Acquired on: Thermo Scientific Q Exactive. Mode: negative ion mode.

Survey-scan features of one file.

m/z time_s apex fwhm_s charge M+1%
285.001 749 2.4e5 14 1 10
248.197 749 8.2e4 20 - -
236.045 749 6.3e4 19 - -
116.111 749 4.9e4 21 - -
392.140 749 4.5e4 10 - -
118.969 749 4.4e4 51 - -
135.045 751 2.4e5 163 - -
234.048 751 1.9e5 19 - -
245.043 751 1.4e5 9 - -
312.988 751 9.3e4 42 - -
74.015 751 5.4e4 32 - -
116.972 752 1.2e5 51 - -
192.958 752 1.1e5 72 - -
368.096 752 5.2e4 13 - -
173.082 752 4.7e4 13 - -
148.906 754 8.1e4 13 - -
261.067 755 2.8e5 22 - -
219.037 755 1.4e5 23 - -
326.049 755 6.1e4 17 - -
146.908 757 2.1e5 115 - -
135.971 757 1.8e5 95 - -
246.056 757 1.2e5 20 - -
233.052 757 5.2e4 20 - -
96.009 758 6.6e4 96 - -
219.977 760 4.2e4 47 - -
140.963 763 5.9e4 23 - -
119.947 764 6.7e4 38 - -
141.071 764 5.2e4 16 - -
224.803 765 6.0e4 71 - -
155.874 765 4.6e4 39 - -
181.009 770 9.1e4 40 - -
204.970 770 4.9e4 37 - -
155.027 770 4.3e4 91 - -
208.934 771 2.9e5 75 - -
240.964 771 7.3e4 37 - -
173.957 773 5.8e4 22 - -
359.124 776 4.2e5 12 1 18
210.931 776 1.3e5 68 - -
197.054 776 8.9e4 10 - -
200.029 776 4.8e4 7 - -
381.106 776 4.6e4 10 - -
301.134 776 4.4e4 7 - -
150.948 776 4.4e4 42 - -
97.040 777 9.9e4 10 - -
171.008 777 4.6e4 7 - -
77.015 779 8.5e4 13 - -
141.070 782 7.6e4 15 - -
246.981 782 4.2e4 41 - -
126.950 782 4.2e4 64 - -
145.014 783 3.3e5 15 1 7
322.967 783 5.0e4 34 - -
357.109 785 1.4e5 10 1 21
159.066 785 4.4e4 105 - -
99.006 786 2.5e5 88 - -
143.991 786 1.0e5 38 - -
381.009 786 8.2e4 28 - -
299.006 788 2.8e5 21 1 9
256.995 788 2.4e5 29 1 9
313.931 788 2.3e5 35 - -
283.028 788 1.4e5 25 1 9
223.020 788 7.8e4 58 - -
188.905 788 6.8e4 92 - -
338.998 788 5.8e4 26 - -
80.916 788 5.1e4 71 - -
132.982 789 4.6e5 85 - -
115.003 789 1.6e5 9 - -
374.992 789 1.4e5 16 - -
359.014 789 1.3e5 15 - -
236.992 789 1.2e5 47 1 13
140.964 789 6.8e4 12 - -
332.981 789 4.5e4 20 - -
456.995 789 4.4e4 15 - -
90.971 790 2.3e5 42 - -
216.902 793 7.9e4 10 - -
298.022 795 9.1e4 27 - -
186.052 795 5.1e4 9 - -
201.116 795 4.5e4 45 - -
118.091 796 2.8e5 4 - -
88.040 796 1.5e5 13 - -
217.104 796 8.7e4 22 - -
222.036 796 5.7e4 29 - -
145.050 798 3.2e5 23 - -
250.981 798 1.3e5 79 - -
281.073 798 6.6e4 21 - -
357.059 798 5.4e4 24 - -
171.020 798 4.2e4 100 - -
314.945 798 4.2e4 76 - -
216.019 799 4.1e5 24 1 6
275.056 799 2.7e5 19 - -
335.077 799 2.5e5 19 1 10
319.099 799 1.9e5 19 - -
201.071 799 1.7e5 16 - -
200.041 799 1.4e5 24 - -
293.015 799 1.3e5 24 1 23
294.013 799 1.2e5 21 - -
303.131 799 1.1e5 19 - -
77.015 799 1.0e5 12 - -
417.080 799 9.3e4 24 - -
398.123 799 9.1e4 27 - -
158.043 799 8.8e4 26 - -
